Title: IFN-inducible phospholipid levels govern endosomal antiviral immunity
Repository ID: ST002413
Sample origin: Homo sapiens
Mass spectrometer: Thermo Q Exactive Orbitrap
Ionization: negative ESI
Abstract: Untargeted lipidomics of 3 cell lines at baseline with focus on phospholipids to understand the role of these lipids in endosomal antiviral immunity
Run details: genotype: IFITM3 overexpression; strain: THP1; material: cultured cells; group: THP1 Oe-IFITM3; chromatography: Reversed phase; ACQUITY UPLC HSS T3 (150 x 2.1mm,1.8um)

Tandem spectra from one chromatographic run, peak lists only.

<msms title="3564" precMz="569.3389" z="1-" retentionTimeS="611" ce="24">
<masses>391.2351 523.3253 92.0745 61.9870 269.9633 392.9808 156.8447 270.0273 71.0442</masses>
<heights>999 451 345 297 246 244 243 232 207</heights>
</msms>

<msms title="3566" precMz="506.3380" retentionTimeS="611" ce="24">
<masses>59.0126 459.3281 460.3314 461.3365 445.3515 474.1565 62.8876 71.0919</masses>
<heights>999 686 300 84 75 51 44 43</heights>
</msms>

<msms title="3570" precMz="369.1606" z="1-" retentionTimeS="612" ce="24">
<masses>311.1694 61.9869 83.0490 183.0608 236.2404 171.1294 365.4106</masses>
<heights>999 723 670 609 530 512 511</heights>
</msms>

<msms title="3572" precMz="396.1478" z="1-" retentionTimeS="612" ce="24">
<masses>311.1697 61.9870 312.1726 92.0736 339.1995 107.0614 98.0742</masses>
<heights>999 645 338 213 132 114 99</heights>
</msms>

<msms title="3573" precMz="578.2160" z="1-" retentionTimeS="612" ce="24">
<masses>61.9870 92.0761 410.2023 316.6647 120.9685 51.0274</masses>
<heights>999 203 155 147 133 102</heights>
</msms>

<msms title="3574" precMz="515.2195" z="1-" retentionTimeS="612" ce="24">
<masses>383.1200 384.1235 248.9613 464.7024 92.0755 268.0562 369.3773</masses>
<heights>999 274 238 232 212 211 194</heights>
</msms>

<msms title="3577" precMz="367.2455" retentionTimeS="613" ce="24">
<masses>61.9870 77.0090 58.9644 69.0480</masses>
<heights>999 472 450 421</heights>
</msms>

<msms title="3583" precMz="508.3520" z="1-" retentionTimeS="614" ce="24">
<masses>61.9871 59.0125 339.2002 92.0758 92.0232 294.6757 54.0785</masses>
<heights>999 511 112 93 83 83 61</heights>
</msms>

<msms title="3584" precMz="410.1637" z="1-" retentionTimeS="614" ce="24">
<masses>325.1862 326.1883 150.9149 100.9894 61.9870</masses>
<heights>999 286 127 122 118</heights>
</msms>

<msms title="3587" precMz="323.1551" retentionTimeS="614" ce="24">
<masses>255.2335 191.0558 272.1265 92.0733 103.9893 208.2068 101.0576</masses>
<heights>999 645 430 413 370 370 369</heights>
</msms>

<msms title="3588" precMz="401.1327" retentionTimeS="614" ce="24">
<masses>269.0352 116.0623 231.0577 101.0232 66.0654</masses>
<heights>999 307 264 216 205</heights>
</msms>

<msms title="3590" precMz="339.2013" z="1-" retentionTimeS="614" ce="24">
<masses>339.2009 61.9870 92.0742 255.2324 263.9680 140.0150</masses>
<heights>999 37 12 12 12 10</heights>
</msms>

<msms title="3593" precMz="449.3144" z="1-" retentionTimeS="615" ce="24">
<masses>92.0759 273.7628 299.0753 61.9869</masses>
<heights>999 897 690 665</heights>
</msms>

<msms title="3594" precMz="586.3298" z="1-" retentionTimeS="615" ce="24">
<masses>61.9870 255.2318 92.0730 442.0193 549.9075 66.0306</masses>
<heights>999 105 89 71 69 53</heights>
</msms>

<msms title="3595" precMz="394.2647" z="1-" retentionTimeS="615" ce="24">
<masses>59.0125 61.9869 311.1700 325.1840 92.0752 326.1890 359.4163 375.7542 381.9291</masses>
<heights>999 569 481 396 224 107 103 89 87</heights>
</msms>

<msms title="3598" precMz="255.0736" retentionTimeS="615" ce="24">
<masses>253.2189</masses>
<heights>999</heights>
</msms>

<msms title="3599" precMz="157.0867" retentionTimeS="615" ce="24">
<masses>115.9197 100.9324 113.9252 157.0864 98.9381 59.0124 116.9275 57.9742</masses>
<heights>999 308 242 159 103 68 45 41</heights>
</msms>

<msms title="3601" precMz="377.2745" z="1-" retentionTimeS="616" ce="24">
<masses>92.0720 374.9516 61.9870 297.9637 370.9648</masses>
<heights>999 849 697 658 610</heights>
</msms>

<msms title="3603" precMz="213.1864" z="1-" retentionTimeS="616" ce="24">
<masses>213.1862 61.9870 180.0334 197.9911 168.9893 59.0125 167.8724 194.7846 69.9062</masses>
<heights>999 270 161 123 121 102 91 60 50</heights>
</msms>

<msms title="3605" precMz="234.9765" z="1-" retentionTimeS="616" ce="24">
<masses>59.0125 207.9524 233.1551 191.9833 61.9868</masses>
<heights>999 84 72 66 59</heights>
</msms>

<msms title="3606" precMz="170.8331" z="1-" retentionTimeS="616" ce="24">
<masses>170.8329 125.8913 61.9869 127.1118 168.8359 168.9890 59.0126 89.0228 125.0962 153.0913 99.8526 169.0867 134.8650 92.0746 54.9988</masses>
<heights>999 394 260 249 235 220 211 194 104 93 84 84 83 82 57</heights>
</msms>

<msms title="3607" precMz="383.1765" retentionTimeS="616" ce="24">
<masses>83.0490 59.0126 297.1541 325.1853 323.1546 195.9614 206.2340 104.8864 88.9296</masses>
<heights>999 482 258 230 156 90 86 69 68</heights>
</msms>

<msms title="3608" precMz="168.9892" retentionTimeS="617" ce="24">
<masses>61.9870 83.0238 168.9887 134.8646 110.0230 59.0121</masses>
<heights>999 991 385 254 130 120</heights>
</msms>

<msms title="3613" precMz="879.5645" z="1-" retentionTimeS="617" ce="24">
<masses>879.5540 92.0757 297.2447 241.0119 574.0139 439.6832 154.0508 124.0368</masses>
<heights>999 538 318 289 282 263 234 226</heights>
</msms>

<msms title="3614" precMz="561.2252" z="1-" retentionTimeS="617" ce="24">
<masses>383.1202 92.0749 371.4577 384.1268 210.8354 61.9867 143.1371 155.1443 54.0130</masses>
<heights>999 478 434 424 370 337 313 310 239</heights>
</msms>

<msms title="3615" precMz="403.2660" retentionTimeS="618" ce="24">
<masses>403.2651 269.0365 61.9869 146.9657 151.0242 388.2716 87.8969 84.9107</masses>
<heights>999 261 220 164 145 134 133 110</heights>
</msms>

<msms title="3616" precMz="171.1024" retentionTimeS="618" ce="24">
<masses>171.1022 127.1116 61.9869 89.0231 125.8913 59.0125 168.8358 168.9884 169.0861 134.8646 169.1231 127.0759 58.9347 81.0914</masses>
<heights>999 459 322 285 269 251 239 193 155 130 115 106 94 93</heights>
</msms>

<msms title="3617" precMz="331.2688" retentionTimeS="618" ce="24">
<masses>331.2676 112.9847 65.9657 87.9388 65.0919 59.8995 61.9869</masses>
<heights>999 240 158 156 156 152 145</heights>
</msms>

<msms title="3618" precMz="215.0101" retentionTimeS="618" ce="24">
<masses>213.1862 215.0098 61.9869 213.1500 167.8720 168.9888 154.9474 59.0124 144.9173 62.9107</masses>
<heights>999 769 423 274 173 146 120 115 103 83</heights>
</msms>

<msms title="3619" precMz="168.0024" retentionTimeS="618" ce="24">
<masses>61.9870 83.0239 125.0959 119.2610 120.7233 53.5794 88.3715 63.6283 70.2982 56.7546</masses>
<heights>999 883 227 111 104 95 93 92 90 87</heights>
</msms>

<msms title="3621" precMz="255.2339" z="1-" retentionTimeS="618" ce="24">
<masses>255.2335 253.2171</masses>
<heights>999 13</heights>
</msms>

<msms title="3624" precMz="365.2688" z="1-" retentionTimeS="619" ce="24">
<masses>283.2648 284.2688 365.2686 59.0126</masses>
<heights>999 215 181 116</heights>
</msms>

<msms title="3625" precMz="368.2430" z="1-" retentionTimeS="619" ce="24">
<masses>61.9870 283.2657 284.2687 311.1707 83.0491</masses>
<heights>999 152 126 70 56</heights>
</msms>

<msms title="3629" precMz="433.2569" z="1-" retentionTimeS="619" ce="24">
<masses>127.0003 283.2655 351.2529 59.0126 365.2676 61.9867 258.8188 241.2407 76.9722</masses>
<heights>999 861 854 402 272 189 181 158 145</heights>
</msms>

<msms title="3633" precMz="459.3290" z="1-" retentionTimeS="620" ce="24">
<masses>459.3284 51.0376 283.2652 59.0124 92.0762 51.0350 92.0709</masses>
<heights>999 48 32 13 8 8 6</heights>
</msms>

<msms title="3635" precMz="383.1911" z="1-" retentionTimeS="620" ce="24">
<masses>383.1901 116.9275 59.0126 283.2642 61.9870 99.9247 284.2680 83.0488 297.1540 323.1546 325.1846 92.0739 117.9274 100.9323 324.1549 115.9195 164.0067 157.0477 56.0386 57.9441</masses>
<heights>999 439 340 297 216 137 114 114 92 91 67 65 52 48 36 33 27 26 25 23</heights>
</msms>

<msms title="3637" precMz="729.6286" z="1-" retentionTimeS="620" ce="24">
<masses>283.2650 284.2691</masses>
<heights>999 161</heights>
</msms>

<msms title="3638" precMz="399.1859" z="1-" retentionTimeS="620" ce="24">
<masses>399.1852 367.1958 115.9196 368.1984 92.9268 92.0765 364.3153 173.1370 297.9470 135.0924 312.3472 61.9869 133.1010 253.7421</masses>
<heights>999 334 148 95 55 50 49 48 47 45 44 43 40 39</heights>
</msms>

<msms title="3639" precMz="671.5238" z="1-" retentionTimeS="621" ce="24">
<masses>283.2647 365.2688 589.5215 284.2686 590.5197 92.0736 602.9031 61.9869 423.2540 82.8941 84.0443</masses>
<heights>999 868 460 203 198 140 116 115 98 88 85</heights>
</msms>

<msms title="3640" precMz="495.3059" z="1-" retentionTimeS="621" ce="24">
<masses>283.2650 284.2690 460.3337 61.9869 459.3295 92.0763 285.2716 215.7507 433.2304 224.2032</masses>
<heights>999 374 102 99 94 91 78 59 55 49</heights>
</msms>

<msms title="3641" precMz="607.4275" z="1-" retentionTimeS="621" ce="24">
<masses>283.2651 284.2662 83.0238 61.9868 280.1860 145.0724 87.9758 96.9336</masses>
<heights>999 227 116 54 51 50 46 40</heights>
</msms>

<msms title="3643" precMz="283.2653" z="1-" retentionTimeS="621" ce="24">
<masses>283.2650 283.2002</masses>
<heights>999 7</heights>
</msms>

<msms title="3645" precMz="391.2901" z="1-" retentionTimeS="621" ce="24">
<masses>59.0125 83.0238</masses>
<heights>999 55</heights>
</msms>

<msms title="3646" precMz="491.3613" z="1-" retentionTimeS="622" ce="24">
<masses>92.0731 284.1115 61.8945 110.8716 61.9869 71.9240</masses>
<heights>999 727 680 649 647 597</heights>
</msms>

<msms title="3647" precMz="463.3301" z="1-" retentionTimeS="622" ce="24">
<masses>59.0125 61.9870 461.3350 283.2668 92.0769 92.0723 284.2691 216.0044 133.0414 144.1688 73.0799</masses>
<heights>999 820 333 172 96 82 81 75 72 61 46</heights>
</msms>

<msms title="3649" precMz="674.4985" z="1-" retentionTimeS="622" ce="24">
<masses>61.9869 368.2426 92.0764 283.2671 97.8903 290.0687 98.8687 284.2686 312.0024 64.0423 62.0299 97.9213</masses>
<heights>999 787 266 236 202 199 173 170 160 148 147 142</heights>
</msms>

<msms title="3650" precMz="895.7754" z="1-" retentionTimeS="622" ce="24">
<masses>589.5156 283.2654 92.0767 590.5251 692.3731 208.2501 506.6946 820.3987 247.7327 281.7278 120.9071 121.8313 69.9027 69.0421</masses>
<heights>999 725 452 254 233 199 198 198 179 173 173 169 160 146</heights>
</msms>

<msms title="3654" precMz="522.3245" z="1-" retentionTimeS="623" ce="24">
<masses>61.9870 391.2348 146.9644 93.6855 251.4908 195.3694 132.6904 217.3436 158.7599 54.7197 78.7744 64.6142</masses>
<heights>999 517 150 140 129 128 121 116 113 109 105 103</heights>
</msms>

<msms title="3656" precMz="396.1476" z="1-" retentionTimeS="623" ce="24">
<masses>311.1692 61.9870 312.1730 339.2003 92.0742 283.2625 153.1190 182.0881 52.0417</masses>
<heights>999 517 240 218 163 121 104 99 83</heights>
</msms>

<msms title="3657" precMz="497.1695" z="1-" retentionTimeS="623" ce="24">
<masses>497.1676 92.0760 444.3597 356.1443 314.2876 75.9425 68.9980 55.0841</masses>
<heights>999 426 412 353 345 339 303 273</heights>
</msms>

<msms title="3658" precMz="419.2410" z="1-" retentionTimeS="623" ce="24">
<masses>112.9845 59.0124 283.2632 92.0736 351.2518 93.9675 342.9938 95.9642 79.8923 70.9915 52.9098</masses>
<heights>999 625 522 414 379 270 228 197 195 177 161</heights>
</msms>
